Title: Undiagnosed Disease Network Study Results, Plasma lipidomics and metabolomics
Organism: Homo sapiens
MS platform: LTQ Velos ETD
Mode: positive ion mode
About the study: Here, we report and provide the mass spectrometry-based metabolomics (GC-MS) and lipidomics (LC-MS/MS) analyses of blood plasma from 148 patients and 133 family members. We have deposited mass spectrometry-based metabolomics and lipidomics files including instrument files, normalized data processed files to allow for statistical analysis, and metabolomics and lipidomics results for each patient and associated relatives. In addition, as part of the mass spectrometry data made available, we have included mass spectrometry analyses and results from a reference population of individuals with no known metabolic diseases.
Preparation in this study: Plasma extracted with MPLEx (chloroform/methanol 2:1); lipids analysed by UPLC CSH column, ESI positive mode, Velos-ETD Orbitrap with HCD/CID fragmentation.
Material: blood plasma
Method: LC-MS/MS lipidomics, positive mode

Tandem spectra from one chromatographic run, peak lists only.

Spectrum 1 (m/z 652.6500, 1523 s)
297.2601  7 | 311.2967  8 | 592.3955  3 | 593.3222  3 | 594.5015  2 | 616.6324  3 | 634.6836  100 | 635.4431  22

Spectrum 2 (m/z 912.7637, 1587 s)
599.5795  4 | 601.6109  100 | 603.6318  27 | 613.5618  7 | 615.5503  4 | 851.8206  2 | 852.8414  3 | 877.8539  10 | 893.9697  3 | 894.9982  12 | 895.8715  93

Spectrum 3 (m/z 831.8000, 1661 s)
95.0851  5 | 109.1008  4 | 123.1167  3 | 225.2208  5 | 226.2246  4 | 272.2961  5 | 273.2987  4 | 501.4651  2 | 523.4719  12 | 524.4746  39 | 525.4776  40 | 549.4852  2 | 570.5461  23 | 571.5500  83 | 572.5524  100 | 575.5022  4 | 603.5333  2

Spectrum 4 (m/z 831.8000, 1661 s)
523.5917  12 | 524.5615  36 | 525.5603  34 | 549.5511  6 | 570.6903  27 | 571.6861  92 | 572.6167  100 | 573.2740  2 | 575.5753  12 | 577.5733  2 | 603.6223  7 | 813.8581  5 | 814.9061  13

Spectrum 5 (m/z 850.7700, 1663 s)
549.6188  33 | 550.6072  100 | 551.5696  93 | 552.4879  2 | 575.6006  12 | 576.6409  45 | 577.6261  54 | 578.6216  29 | 579.5936  32 | 603.6508  7 | 604.6270  25 | 605.6270  33 | 832.9346  6 | 833.8886  37

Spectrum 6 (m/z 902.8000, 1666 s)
601.6877  37 | 602.6357  100 | 603.6091  83 | 604.5945  38 | 605.5808  30 | 866.9517  3 | 867.8677  9 | 884.8669  30 | 885.8730  77

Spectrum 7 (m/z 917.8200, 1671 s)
327.3820  22 | 441.6993  19 | 450.5057  12 | 465.5005  16 | 469.5338  12 | 563.6219  14 | 585.7748  12 | 611.5605  32 | 613.5966  52 | 614.6365  34 | 619.7957  14 | 621.5376  26 | 633.6779  13 | 634.8938  12 | 635.6882  100 | 639.6247  13 | 646.1699  17 | 647.6405  83 | 655.3773  12 | 656.1924  14 | 661.6807  65 | 675.6217  14 | 679.9271  11 | 691.7260  15 | 725.4576  14 | 771.6526  24 | 787.6199  12 | 829.7911  12 | 843.7156  23 | 857.8906  77 | 859.6907  12 | 879.6664  12 | 899.4489  46 | 900.0540  76 | 900.7114  14 | 907.7023  14

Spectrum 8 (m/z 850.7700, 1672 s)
549.5922  9 | 550.6057  22 | 551.6235  46 | 552.6110  68 | 553.5935  75 | 575.5927  22 | 576.6135  82 | 577.5935  100 | 578.6056  16 | 579.6082  17 | 604.6339  4 | 605.6429  7 | 815.9649  4 | 833.9011  21

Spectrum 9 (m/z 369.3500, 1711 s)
109.1382  12 | 123.1609  9 | 133.1049  8 | 135.1392  54 | 147.1528  48 | 149.1908  37 | 151.1735  8 | 161.1718  70 | 163.1796  20 | 165.2032  12 | 175.2101  44 | 177.2052  10 | 179.2080  16 | 189.2021  51 | 193.2487  10 | 201.2033  17 | 203.1833  53 | 205.2360  22 | 215.1940  40 | 217.1925  26 | 219.2214  32 | 229.2122  36 | 231.2555  8 | 233.2260  68 | 243.2488  100 | 245.2541  16 | 247.2644  27 | 257.2561  60 | 259.2532  62 | 261.2577  9 | 271.2334  13 | 273.2386  44 | 285.2534  18 | 287.2738  65 | 299.3111  12 | 313.3293  19

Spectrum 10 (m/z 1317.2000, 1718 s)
487.3020  5 | 725.0790  11 | 855.2838  19 | 886.7213  12 | 935.4233  5 | 945.6270  7 | 949.6342  18 | 990.9164  21 | 1045.9703  22 | 1064.5482  10 | 1078.6935  20 | 1079.8766  13 | 1082.3922  9 | 1115.3158  45 | 1120.7407  8 | 1155.0592  18 | 1161.2981  15 | 1217.8079  47 | 1227.3173  45 | 1255.2435  5 | 1256.9843  14 | 1258.4753  41 | 1259.5620  32 | 1264.4578  51 | 1271.1432  29 | 1273.0549  16 | 1275.2532  8 | 1280.1550  5 | 1285.7313  29 | 1299.0339  65 | 1299.9757  100 | 1300.7919  8

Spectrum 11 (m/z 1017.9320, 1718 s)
243.2587  2 | 287.2285  2 | 369.3544  100 | 493.4877  9 | 565.4996  7 | 635.6039  2 | 647.6096  28 | 649.6044  60 | 661.6387  3 | 729.6613  5 | 737.8358  3

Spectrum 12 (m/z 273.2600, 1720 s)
93.1001  5 | 95.1282  19 | 105.0759  4 | 107.1139  15 | 109.0657  13 | 119.0506  16 | 121.0636  20 | 123.1045  10 | 133.0737  23 | 135.0834  26 | 137.0953  7 | 147.1107  68 | 149.1359  21 | 151.1461  12 | 161.1092  68 | 163.1523  32 | 165.1381  13 | 175.1239  31 | 177.2084  36 | 179.1800  8 | 189.1776  57 | 191.1717  29 | 193.2082  2 | 203.1435  53 | 217.1793  100 | 231.1839  22 | 245.2456  21

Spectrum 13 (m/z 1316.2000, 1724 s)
421.3156  2 | 483.3560  3 | 488.9678  3 | 546.9611  7 | 598.4448  5 | 627.7227  3 | 652.4918  2 | 697.2969  2 | 807.8351  3 | 819.7021  2 | 865.4195  5 | 895.9429  2 | 899.1509  8 | 945.4730  2 | 947.3038  4 | 955.0665  2 | 1000.0435  2 | 1030.7213  5 | 1043.9683  5 | 1044.7789  3 | 1133.3446  3 | 1144.4325  2 | 1153.6312  2 | 1183.4866  10 | 1216.8070  3 | 1252.8585  3 | 1253.7202  3 | 1255.4990  3 | 1257.0831  9 | 1262.0582  3 | 1276.4637  3 | 1279.1300  2 | 1297.2041  6 | 1298.0140  18 | 1298.9916  11 | 1316.1864  100

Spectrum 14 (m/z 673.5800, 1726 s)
303.3199  100 | 304.2480  73 | 305.2149  8 | 370.4209  3

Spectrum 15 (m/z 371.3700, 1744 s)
95.0798  55 | 111.1049  29 | 121.1016  29 | 123.1032  41 | 135.1363  79 | 137.1402  34 | 147.0826  31 | 149.1226  89 | 151.1652  34 | 161.0809  31 | 163.1487  69 | 165.1958  37 | 177.1664  59 | 189.1734  54 | 191.1849  38 | 203.2084  53 | 205.2150  49 | 207.2198  53 | 217.1881  57 | 219.2042  37 | 231.2252  43 | 233.2242  35 | 244.2552  53 | 245.2553  58 | 247.2321  47 | 258.2379  38 | 259.2369  100 | 260.2662  34 | 261.2489  62 | 268.2742  32 | 275.2809  51 | 287.3173  28 | 288.2995  34 | 289.2842  37 | 315.3299  28 | 353.2303  46

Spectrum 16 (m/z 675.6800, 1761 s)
305.2397  47 | 306.2575  59 | 307.2430  22 | 369.3683  2 | 371.4571  1 | 657.5519  2 | 658.5828  1 | 675.6843  100

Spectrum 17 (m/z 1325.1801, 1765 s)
314.1362  13 | 502.0962  10 | 551.5542  9 | 635.4509  6 | 646.7659  4 | 673.7369  100 | 674.7119  87 | 809.6264  16 | 881.5212  19 | 975.0018  11 | 1002.8004  7 | 1068.9574  10 | 1072.8796  21 | 1089.1580  5 | 1136.8683  3 | 1151.4331  8 | 1153.9731  9 | 1169.8589  13 | 1195.1400  20 | 1225.4814  5 | 1264.6677  7 | 1266.7690  3 | 1269.2838  7 | 1280.9445  10 | 1282.0945  3 | 1295.2494  30 | 1306.6976  30 | 1307.5870  19 | 1308.5963  10 | 1309.3612  13 | 1313.1387  10

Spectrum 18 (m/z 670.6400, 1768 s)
253.1628  9 | 283.1954  15 | 303.2193  100 | 309.0100  8 | 325.2173  12 | 349.3338  7 | 367.2211  17 | 369.3707  41 | 370.3847  65 | 371.3848  34 | 423.0002  8 | 425.4461  13 | 427.3789  8 | 475.2725  10 | 497.3346  9 | 501.5208  9 | 538.5930  10 | 540.5792  15 | 541.4448  26 | 582.0706  12 | 583.4889  19 | 594.5864  9 | 595.4039  8 | 596.5556  8 | 597.3657  8 | 610.6672  11 | 611.5552  14 | 612.7291  16 | 625.5422  8 | 627.0203  11 | 627.8328  11 | 634.8803  8 | 635.6417  9 | 640.6503  10 | 652.6614  88 | 653.5486  100

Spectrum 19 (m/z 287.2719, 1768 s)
95.0873  7 | 107.0977  6 | 109.1219  12 | 111.1479  2 | 119.0704  3 | 121.0977  14 | 133.1524  7 | 135.0947  30 | 137.0970  4 | 147.1215  17 | 149.1379  13 | 151.1665  5 | 161.1451  28 | 175.1574  58 | 177.1305  17 | 179.1490  8 | 189.1856  26 | 191.1565  17 | 203.1877  36 | 205.1779  17 | 217.1572  20 | 219.2103  2 | 231.1758  33 | 231.8884  1 | 245.2943  5 | 259.2657  8 | 269.2238  2 | 287.2682  100

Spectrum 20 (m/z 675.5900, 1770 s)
95.0851  2 | 109.1010  2 | 121.1008  1 | 135.1163  2 | 147.1166  3 | 149.1325  3 | 161.1325  4 | 162.1360  2 | 175.1482  2 | 305.2446  70 | 306.2478  65 | 307.2512  12 | 369.3514  9 | 370.3540  17 | 371.3574  5 | 675.5950  100

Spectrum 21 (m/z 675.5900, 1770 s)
305.2775  100 | 306.2383  83 | 307.2255  12 | 370.3813  4

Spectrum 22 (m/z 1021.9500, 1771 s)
363.3419  7 | 369.3719  87 | 370.3558  100 | 371.4018  30 | 638.6929  7 | 649.5298  9 | 650.6923  25 | 651.7206  37 | 652.7139  48 | 653.6970  42 | 663.8838  19 | 664.7501  30 | 665.8254  12 | 689.7820  8 | 690.7949  18 | 691.7516  24 | 698.8438  17 | 699.7996  14 | 704.8653  16 | 705.8507  13 | 718.8116  11 | 719.8304  13 | 724.8724  8 | 725.8201  11 | 732.7525  23 | 733.7600  27 | 737.7940  10 | 738.8688  28 | 739.8908  49 | 744.8566  11 | 745.8397  13 | 758.7467  8 | 759.8752  9 | 812.8913  8 | 813.9718  8 | 1004.1280  27

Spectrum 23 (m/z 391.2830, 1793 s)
97.0761  3 | 99.0082  4 | 114.0976  14 | 149.0112  100 | 150.0215  53 | 157.1169  4 | 167.0197  26 | 168.0723  11 | 169.1589  4 | 195.1232  3 | 233.2321  3 | 234.2732  2 | 262.1078  17 | 271.2242  3 | 276.2328  4 | 279.1443  53 | 280.1551  84 | 292.2801  2 | 305.1725  4 | 306.2441  3 | 307.1640  5 | 329.3000  6 | 330.2787  3 | 332.1493  18 | 333.1200  9 | 334.1933  8 | 335.1025  3 | 346.2186  6 | 348.2960  6 | 350.2968  2 | 351.2261  3 | 356.2407  9 | 357.2511  14 | 374.1291  48 | 375.1622  37 | 384.2491  4

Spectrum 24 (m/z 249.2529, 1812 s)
118.1236  30 | 132.1321  100 | 189.2238  2 | 231.2234  11

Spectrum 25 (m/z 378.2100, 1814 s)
97.0645  100 | 99.0433  71 | 113.0598  49 | 118.9168  44 | 123.0807  63 | 184.1895  39 | 254.1880  39 | 266.2970  40 | 317.1436  70 | 360.1880  74 | 360.2719  79

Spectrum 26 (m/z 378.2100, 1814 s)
97.0894  13 | 101.1341  6 | 111.1137  12 | 113.0781  15 | 123.1314  11 | 131.0661  7 | 137.0731  9 | 142.1189  5 | 157.1084  16 | 159.0596  6 | 189.2005  6 | 195.1277  22 | 220.0905  6 | 222.1536  6 | 248.1894  22 | 250.2057  5 | 251.7942  11 | 288.2163  9 | 290.3474  15 | 292.9728  16 | 294.2787  6 | 306.1096  5 | 318.2462  37 | 319.1918  55 | 320.1906  15 | 332.3951  5 | 334.3358  12 | 336.1326  9 | 337.2060  11 | 342.2852  22 | 343.2527  25 | 350.2321  6 | 359.3245  16 | 360.2267  100 | 361.1837  68 | 369.6759  8

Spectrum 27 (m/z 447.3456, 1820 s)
83.1137  3 | 85.0964  30 | 86.1145  11 | 99.0513  27 | 109.0030  3 | 115.0736  2 | 123.0534  4 | 141.0939  90 | 142.1260  48 | 149.1125  6 | 150.0789  3 | 169.0663  4 | 204.1214  2 | 289.1731  66 | 290.1253  100 | 307.2249  16 | 308.1995  34 | 318.2267  5 | 360.2834  3 | 363.1654  2 | 371.1814  3 | 385.2317  2 | 388.0269  10 | 389.1868  6 | 390.1349  6 | 391.1637  2 | 402.1949  2 | 403.2126  6 | 412.2310  3 | 413.3509  7 | 430.1161  26 | 431.1791  29 | 432.1671  3 | 439.6728  3

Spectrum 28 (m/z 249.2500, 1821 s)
118.1173  29 | 132.1033  100 | 189.1144  2 | 231.0621  11

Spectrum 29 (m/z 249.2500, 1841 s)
118.1302  28 | 132.1030  100 | 189.2197  2 | 191.1019  2 | 203.1519  2 | 231.1938  11

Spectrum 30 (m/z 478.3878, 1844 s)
113.1497  6 | 123.1215  8 | 233.8371  5 | 237.1769  6 | 247.1694  6 | 321.3235  7 | 337.2693  6 | 347.2464  9 | 349.1862  6 | 361.1697  5 | 364.2364  6 | 365.2673  11 | 375.2853  6 | 377.3275  9 | 379.2696  5 | 390.4029  6 | 391.2731  18 | 393.2221  12 | 397.2116  7 | 401.2530  6 | 405.3028  10 | 415.6559  11 | 418.3614  28 | 419.2744  37 | 420.2743  25 | 421.2802  19 | 432.4207  6 | 433.4630  12 | 434.4439  9 | 435.3452  8 | 437.2592  8 | 442.2605  11 | 443.2965  29 | 459.7105  21 | 460.4021  73 | 461.2991  100

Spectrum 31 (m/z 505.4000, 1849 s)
249.2241  6 | 263.0996  5 | 277.0001  5 | 283.2345  5 | 319.2802  10 | 329.2786  7 | 333.3704  6 | 343.1816  5 | 347.1469  9 | 363.2765  7 | 375.2337  6 | 391.2944  7 | 401.2719  5 | 405.3000  6 | 417.3129  16 | 419.2348  5 | 420.1870  5 | 421.1652  5 | 423.2263  5 | 429.2835  6 | 431.3146  10 | 441.2949  5 | 443.3050  13 | 445.1618  47 | 446.2392  6 | 447.2432  29 | 459.3898  7 | 460.1790  6 | 461.3506  14 | 463.4602  10 | 469.3228  11 | 470.2542  10 | 486.7176  12 | 487.3993  100 | 488.3546  31 | 496.7766  7

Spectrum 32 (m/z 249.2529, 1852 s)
118.1379  29 | 132.1080  100 | 189.1387  2 | 191.1458  2 | 231.1420  11

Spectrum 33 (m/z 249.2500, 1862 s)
118.1190  29 | 132.1241  100 | 189.0795  2 | 231.1846  11

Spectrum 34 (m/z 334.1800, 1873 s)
97.1205  12 | 105.0695  3 | 115.1513  4 | 123.1320  8 | 125.1590  3 | 137.0935  4 | 141.1492  5 | 149.1513  8 | 157.0898  7 | 164.1531  4 | 167.2067  5 | 177.0620  4 | 199.2100  4 | 215.1616  50 | 221.1478  4 | 232.1697  5 | 246.1933  4 | 249.0623  11 | 257.2077  7 | 259.1764  3 | 267.2313  3 | 272.7605  7 | 274.1093  20 | 275.0940  7 | 276.0100  14 | 276.9300  6 | 288.2255  4 | 290.0537  7 | 292.1738  10 | 293.0981  6 | 298.1538  6 | 299.3073  9 | 306.2260  10 | 316.2283  100 | 317.1785  60 | 325.7080  3

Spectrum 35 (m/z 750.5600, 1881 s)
93.0687  34 | 100.9494  31 | 139.0977  31 | 157.9207  31 | 218.8317  39 | 269.1296  36 | 283.2614  80 | 367.2387  33 | 388.8454  37 | 418.1588  37 | 422.1277  37 | 465.4885  37 | 703.6667  37 | 732.7611  100

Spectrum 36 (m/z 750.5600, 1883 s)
434.1531  8 | 453.3133  13 | 479.5442  10 | 493.4361  15 | 494.4547  9 | 534.2241  7 | 549.5226  10 | 575.6108  8 | 576.5295  10 | 577.3587  10 | 606.7496  8 | 613.3118  7 | 620.4970  18 | 626.7178  14 | 629.3646  9 | 636.4035  9 | 662.5408  22 | 663.5121  14 | 665.1926  39 | 666.1951  10 | 676.4933  15 | 687.4129  14 | 689.8398  38 | 690.6176  67 | 691.4365  19 | 692.4759  35 | 697.4561  8 | 705.9437  13 | 706.6953  15 | 714.1752  16 | 714.8494  8 | 715.5870  25 | 731.7492  27 | 732.6766  100 | 733.6180  36 | 741.8745  8

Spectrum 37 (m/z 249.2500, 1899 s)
118.1229  30 | 132.0753  100 | 189.1685  2 | 231.1450  11

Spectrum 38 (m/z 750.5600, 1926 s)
291.2404  6 | 357.3450  6 | 479.4561  10 | 504.4920  6 | 506.4490  6 | 550.6926  7 | 564.3637  8 | 576.5074  7 | 578.5992  8 | 579.5064  7 | 590.3903  6 | 616.5787  6 | 618.6536  8 | 619.7009  6 | 620.4936  17 | 634.5478  8 | 650.0967  9 | 662.5476  9 | 663.3743  12 | 665.2385  37 | 674.1794  6 | 676.4780  8 | 687.3733  6 | 689.8821  17 | 690.4875  48 | 691.2740  14 | 692.4073  40 | 704.4860  7 | 706.3271  7 | 714.5717  20 | 715.5195  19 | 720.6126  9 | 732.0195  26 | 732.7776  100 | 733.6600  18 | 741.7120  8

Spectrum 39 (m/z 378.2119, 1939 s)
95.0626  6 | 99.0675  29 | 111.1523  6 | 115.1065  17 | 123.0527  12 | 137.1044  4 | 139.1337  10 | 141.1769  5 | 153.1248  5 | 157.1048  11 | 193.1263  6 | 195.1760  9 | 237.2082  5 | 246.2068  5 | 248.1693  13 | 250.2530  5 | 252.1076  5 | 282.0035  5 | 288.1567  6 | 290.1816  6 | 293.0333  14 | 298.0818  5 | 301.1747  7 | 304.2661  7 | 315.2682  5 | 318.1704  32 | 319.3504  28 | 320.2043  19 | 332.1713  7 | 334.2113  11 | 336.1445  8 | 337.1776  11 | 342.2527  13 | 343.1638  13 | 360.2023  100 | 361.1506  54

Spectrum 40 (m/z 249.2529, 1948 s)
118.1112  30 | 132.1095  100 | 189.1638  2 | 231.1324  11
